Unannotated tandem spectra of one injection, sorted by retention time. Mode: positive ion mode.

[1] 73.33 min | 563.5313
strong (>30%): 263.2770 281.1287 289.3443 307.2690 323.3087
medium (5-30%): 113.0867 121.0368 123.0873 125.1398 127.1090 135.1782 137.1395 139.1790 141.1756 149.1220 155.1742 163.0710 165.2069 183.2140 205.1850 219.1834 239.1716 251.2981 265.3177 297.3205 321.3633 369.3611 429.2369 545.5009 546.1154
weak (<5%): 109.0792 151.0652 191.1467 252.2640 475.7977

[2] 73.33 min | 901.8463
strong (>30%): 95.0843 97.0999 109.0996 111.1153 257.2437
medium (5-30%): 93.0687 97.0635 107.0839 121.0994 123.1150 125.0941 125.1304 135.1149 137.1307 139.1099 149.1302 153.1251 163.1456 167.1406 177.1605 181.1559 184.0706 191.1765 195.1705 229.2128 237.2184 247.2386 265.2492 313.2715 577.5101 619.5974 645.6095 901.8472
weak (<5%): 151.1461 293.2825 602.5170

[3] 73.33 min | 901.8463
strong (>30%): 619.7285 645.7021
medium (5-30%): 563.6198 577.6252 591.5999 647.5969 659.7296 673.7641

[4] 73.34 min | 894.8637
strong (>30%): 835.7657 876.8932 877.9224 883.5527
medium (5-30%): 183.9819 297.1971 396.2867 482.1187 487.3450 501.4165 539.6512 556.1047 565.6125 566.5892 569.5682 592.7478 593.6636 602.6997 605.5775 612.7416 613.7247 620.6990 621.6810 622.9193 639.3298 649.7043 691.3228 782.7312 801.5223 805.6348 810.6915 823.9711 849.2344 868.9867 874.9844 888.5211

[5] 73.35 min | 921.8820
strong (>30%): 904.9099
medium (5-30%): 538.5725 564.6030 565.7289 566.6426 592.6837 593.5989 594.7001 619.6200 620.7217 621.7367 622.7341 634.7521 635.5683 646.6628 647.6458 648.6967 650.7466 651.6436 669.5121 723.4497 809.9287 862.8580 877.3101 887.0336 903.1447 904.0084 905.7018
weak (<5%): 490.5427 563.4641 583.4611 591.6560 605.4950 699.6958 848.8679 885.7943

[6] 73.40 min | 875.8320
strong (>30%): 619.6755
medium (5-30%): 537.6193 563.6689 565.7317 591.6981 593.7658 605.6428 607.6569 647.6831 858.7166
weak (<5%): 602.4786 633.7170

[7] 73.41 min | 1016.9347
strong (>30%): 95.0842 604.5287 605.5314 716.6519 717.6559
medium (5-30%): 96.0875 97.0999 109.0996 110.1030 111.1153 121.0994 123.1150 135.1150 136.1183 137.1300 149.1299 247.2377 248.2410 265.2486 266.2520 377.3735 378.3754 603.5244 606.5418 632.5576 633.5598 688.6202 689.6246 715.6472
weak (<5%): 93.0685 125.1312 607.5485 631.5565 661.5933

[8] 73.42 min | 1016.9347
strong (>30%): 604.6025 605.6445 688.7253 715.7213 716.7292 717.7428 998.9851 999.9808
medium (5-30%): 603.6183 606.6477 631.6691 632.6660 633.7156 687.6970 689.7017 714.7560
weak (<5%): 607.7017 660.7294 981.9781

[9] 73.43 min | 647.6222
strong (>30%): 95.0843 97.0999 111.1153
medium (5-30%): 98.1031 109.0997 121.0993 123.1151 125.1307 135.1149 647.6284
weak (<5%): 112.1186

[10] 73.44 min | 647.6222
strong (>30%): 373.4239 391.3297
medium (5-30%): 261.2482 281.3010 297.2625 363.3351 364.3692 365.4136 392.3943
weak (<5%): 163.1424 165.1378 177.2081 219.2052 225.2078 289.3116 293.2927 345.3628 405.3806

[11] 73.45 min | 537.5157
strong (>30%): 141.0723 281.2844
medium (5-30%): 221.2053 239.2914 257.2566 295.0740 297.3062 481.3831 520.0589
weak (<5%): 113.1130 183.2293

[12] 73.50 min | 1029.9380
strong (>30%): 1029.9323
medium (5-30%): 371.1503 409.2507 498.6581 660.6855 667.6829 715.6656 720.6423 758.9167 759.6141 778.7841 791.5326 905.8090 935.6019 944.1769 970.4039 989.2659 991.2186 994.2139 997.7167 999.9124 1011.3179 1012.0758
weak (<5%): 274.3270 293.2510 436.3404 439.2598 525.1337 535.7426 558.6802 579.5104 640.4147 936.8475 975.9917 984.6312 986.1980

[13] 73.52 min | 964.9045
strong (>30%): 95.0843 577.5101 578.5137 579.5158 663.6140 664.6221 665.6247 690.6373 691.6404
medium (5-30%): 96.0872 97.1000 98.1030 109.0998 110.1030 111.1155 121.0994 123.1151 124.1187 135.1144 137.1307 149.1302 151.1460 165.1604 239.2324 240.2363 265.2479 266.2512 551.4819 606.5475 607.5458 662.6066 689.6306
weak (<5%): 106.8771 125.1308 550.4752 719.6683

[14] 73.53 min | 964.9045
strong (>30%): 577.6289 578.5905 579.5854 663.6743 664.6954 665.7091 690.6860 691.7318
medium (5-30%): 606.6383 607.6185 636.6938 662.6743 689.6933 692.6501 719.8330 947.8843
weak (<5%): 550.6036 551.5744 553.5892 580.5524 581.6906 693.7310

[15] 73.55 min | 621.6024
strong (>30%): 621.6076
medium (5-30%): 127.0379 141.1738 155.2011 169.2208 183.2120 211.2180 225.2016 266.2385 283.2702 295.3446 297.2708 309.3438 324.3095 337.3795 339.3982 346.3395 347.4117 363.3228 364.3947 381.6624 565.9625 580.6414
weak (<5%): 193.9324 221.2074 222.2421 227.2835 263.1118 282.3317 296.2093 298.2589 332.1794 336.3664 341.2529 379.2889 433.5282

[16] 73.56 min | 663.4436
strong (>30%): 439.1965 495.2585
medium (5-30%): 95.0843 97.0999 109.0997 383.1353 551.3195
weak (<5%): 123.1151

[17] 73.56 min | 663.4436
strong (>30%): 239.1816 351.4237 607.5127
medium (5-30%): 151.0795 333.3541 350.4080 407.4650 408.3056 551.4910 608.1646 635.7891
weak (<5%): 165.1243

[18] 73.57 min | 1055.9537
strong (>30%): 1011.1666 1019.9136 1031.1653 1037.7356 1038.9685
medium (5-30%): 370.7166 390.1149 437.2033 446.2564 473.3387 645.7083 659.7105 671.7940 674.7953 728.7874 731.4396 749.5692 765.6093 785.8047 793.6978 803.5651 855.9414 928.4479 942.0522 951.7622 968.0117 1009.5992 1012.2561 1013.4554 1021.8474 1023.0896 1024.2374
weak (<5%): 351.1689 453.2255 550.4105 773.7673

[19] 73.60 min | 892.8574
strong (>30%): 246.2509 621.4675 647.7375 650.7328 675.1437 874.9041
medium (5-30%): 537.1123

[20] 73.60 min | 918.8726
strong (>30%): 565.8505 605.7947 612.6801 621.5420 633.7877 637.9692 699.8009 717.5233 738.4890 847.8446 849.1655 893.9719 901.0176 902.0082
medium (5-30%): 577.5078 619.8726 631.8527 667.7792 772.3822 806.5642

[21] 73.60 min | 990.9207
strong (>30%): 95.0842 604.5292 605.5322 690.6374 691.6400
medium (5-30%): 96.0876 97.0999 109.0997 110.1028 111.1152 121.0993 123.1150 135.1149 137.1302 149.1300 247.2386 265.2484 266.2524 576.5004 577.5058 578.5134 579.5161 603.5255 606.5446 607.5468 663.6062 689.6294 716.6517 717.6536 719.6714
weak (<5%): 248.2433 688.6174 718.6646

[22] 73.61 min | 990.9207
strong (>30%): 604.6190 605.5663 689.7170 690.7158 691.7037 973.9503
medium (5-30%): 576.6061 577.5892 578.5715 579.5719 603.5980 606.6829 607.6066 662.6876 663.6638 688.7141 692.7560 693.6736 715.7377 716.7267 717.7350 718.7456 719.7343 972.9866
weak (<5%): 661.7352

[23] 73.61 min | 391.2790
strong (>30%): 148.9634 279.0969
medium (5-30%): 71.0712 166.9515 261.0779 373.2759

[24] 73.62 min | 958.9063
strong (>30%): 574.4833 603.5251 629.7833 631.6211 657.6934 659.6716 940.8831 942.0085
medium (5-30%): 245.1499 356.2189 464.4401 506.2485 575.9806 577.6713 593.4990 630.6198 632.3297 633.7203 635.8506 661.8921 664.8939 676.3368 687.8253 696.7618 705.8906 718.6414 771.1155 776.9122 802.1471 848.7452 853.2180 917.2136 922.1361 923.8350 927.1232 930.3729

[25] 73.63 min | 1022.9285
strong (>30%): 1006.0016
medium (5-30%): 619.8389 625.4711 626.5599 639.7018 655.7307 673.7504 675.8428 676.7708 677.8080 695.7407 723.7362 737.1104 738.6410 739.7863 740.8035 741.9115 765.7874 962.4618 1004.0619 1005.3616
weak (<5%): 963.8134

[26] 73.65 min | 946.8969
strong (>30%): 533.5459 549.6750 578.5655 593.4402 595.4726 648.0122 663.5292 691.9396 886.8214 911.0093 915.2007 927.0470 929.0942 930.0212
medium (5-30%): 322.3329 413.2651 441.7657 555.6008 654.9608 659.6364 676.4421 703.8721 734.6954 758.3965 765.2069 778.8092 809.9327 821.2388 834.0466 851.7208 859.4681 905.1636 909.1401 910.1382 917.2020 918.5360

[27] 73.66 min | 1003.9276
strong (>30%): 95.0842 97.0998 109.0996 591.5239 592.5275 606.5445 690.6359 702.6372 703.6510 704.6522 730.6682
medium (5-30%): 96.0881 111.1153 121.0996 123.1151 135.1145 137.1305 149.1306 265.2493 311.2328 377.3715 378.3747 577.5078 578.5106 605.5399 618.5441 619.5558 620.5601 676.6200 688.6205 689.6363 701.6326 715.6503 716.6522 718.6740 729.6635

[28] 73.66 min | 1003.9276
strong (>30%): 592.7208 675.7711 702.7778 703.8893 704.8430 716.7570 985.8998 986.9996
medium (5-30%): 311.3463 577.6239 578.6943 591.6627 603.5546 604.5660 605.6968 606.8352 609.6763 618.5853 619.5169 635.7004 648.8019 659.7380 662.7629 670.8158 676.8320 688.7019 689.6857 690.8642 691.7029 697.7222 729.8149 730.8417 733.6567 747.4796 969.0953 974.5675

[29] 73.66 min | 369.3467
strong (>30%): 369.3463
medium (5-30%): 95.0843 109.0997 121.0995 123.1151 135.1149 147.1147 149.1303 161.1302 163.1457 175.1455 189.1610 203.1762 215.1760 229.1915 233.2231 243.2070 257.2226 259.2381 273.2539 287.2691 327.0734
weak (<5%): 97.0999 107.0839 111.1153 119.0840 133.0992 137.1305 179.1768 193.1921 201.1607 205.1921 217.1920 219.2076 245.2225 247.2382

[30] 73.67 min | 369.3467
strong (>30%): 135.0673 161.0988 189.1195 203.1297 215.1597 219.1454 229.1558 233.1933 243.1731 257.2380 259.2393 273.2375 287.2726
medium (5-30%): 121.1317 123.0815 147.0684 149.0932 163.1087 165.1704 175.1025 177.2042 179.1316 191.2033 193.1878 201.1354 205.1736 217.1901 245.1891 247.1946 261.3049 271.2197 285.2188 299.2925 313.2894 327.1374 351.2471

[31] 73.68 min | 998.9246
strong (>30%): 601.5795 649.4320 938.7528 980.0745 981.1169 981.8346
medium (5-30%): 351.3452 378.1263 527.5746 528.3798 574.5262 603.6479 620.3743 629.6783 630.5927 631.5311 645.7561 659.7194 671.9095 686.8087 688.7791 715.6805 741.7445 742.8850 760.8796 815.0166 831.7427 885.7935 940.0813 941.9143 953.9104 964.3014 966.0026 969.4961 989.7582 994.5938

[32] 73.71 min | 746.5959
strong (>30%): 184.0835
medium (5-30%): 185.1179 488.0836 491.5996 557.5771 559.8112 673.5261 685.7988 686.6279 691.7666 700.9587 727.7908 728.9581 729.6908 730.5730
weak (<5%): 465.6873 606.1041 633.8938 710.0271 719.6937

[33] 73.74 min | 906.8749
strong (>30%): 184.1239 217.2687 554.6115 578.5206 604.3795 613.6078 625.6721 626.5792 638.1162 639.7085 675.8641 707.6318 785.6914 795.7589 876.1031 881.3022 888.2539 888.8982 889.9932
medium (5-30%): 312.3269 390.3570 531.4414 555.7510 599.7756 601.4629 623.8163 624.7413 649.3751 737.7778 751.6344 773.7136 782.2174 864.2330 872.2209 880.5048 882.2264

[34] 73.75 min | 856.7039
strong (>30%): 184.0985 821.0397 823.1825 824.0699 838.9204 839.7921
medium (5-30%): 205.1376 392.2178 433.2318 450.9274 525.1210 588.7252 603.6154 702.6571 715.1451 744.7693 750.9696 786.6414 796.8300 811.0571 818.9858 822.0583 833.0638

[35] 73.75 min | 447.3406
strong (>30%): 141.1178 289.0639
medium (5-30%): 85.1083 99.1367 307.1819 429.3205

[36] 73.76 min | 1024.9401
strong (>30%): 109.1007 184.0712 316.2649 388.0262 605.5046
medium (5-30%): 95.0844 202.0181 203.8431 312.7721 359.8661 370.2967 390.0312 476.2426 665.5306 735.7241 742.3777 833.2018 904.7847 1001.0070

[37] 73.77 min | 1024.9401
strong (>30%): 1007.2214 1008.1310
medium (5-30%): 388.0253 613.7557 631.7097 675.6270 676.7911 677.9081 739.7531 967.0435 968.5964 989.0057 1006.0897
weak (<5%): 633.7981 656.8537 965.8907 978.0623 992.8354

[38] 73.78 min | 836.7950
strong (>30%): 389.0347 656.7725 777.6019 795.1151 797.9773 819.8759
medium (5-30%): 416.9598 639.7316 679.3285 681.5270 810.0237

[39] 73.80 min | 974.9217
strong (>30%): 674.7029 675.6672 957.9606
medium (5-30%): 590.5656 591.5667 646.6628 647.7548 673.6867 689.7324 701.7391 956.8378
weak (<5%): 700.6951

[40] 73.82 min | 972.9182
strong (>30%): 673.7328 955.8665
medium (5-30%): 589.6198 591.5907 603.6572 645.7765 699.7239
weak (<5%): 563.7590

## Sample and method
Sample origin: Homo sapiens
Mass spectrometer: LTQ Orbitrap Velos
Treatment: pandemic H1N1 influenza virus (Cal04)
Material: cultured lung cells, lipid extract
Time: 24 h
Strain: Calu-3
Extract: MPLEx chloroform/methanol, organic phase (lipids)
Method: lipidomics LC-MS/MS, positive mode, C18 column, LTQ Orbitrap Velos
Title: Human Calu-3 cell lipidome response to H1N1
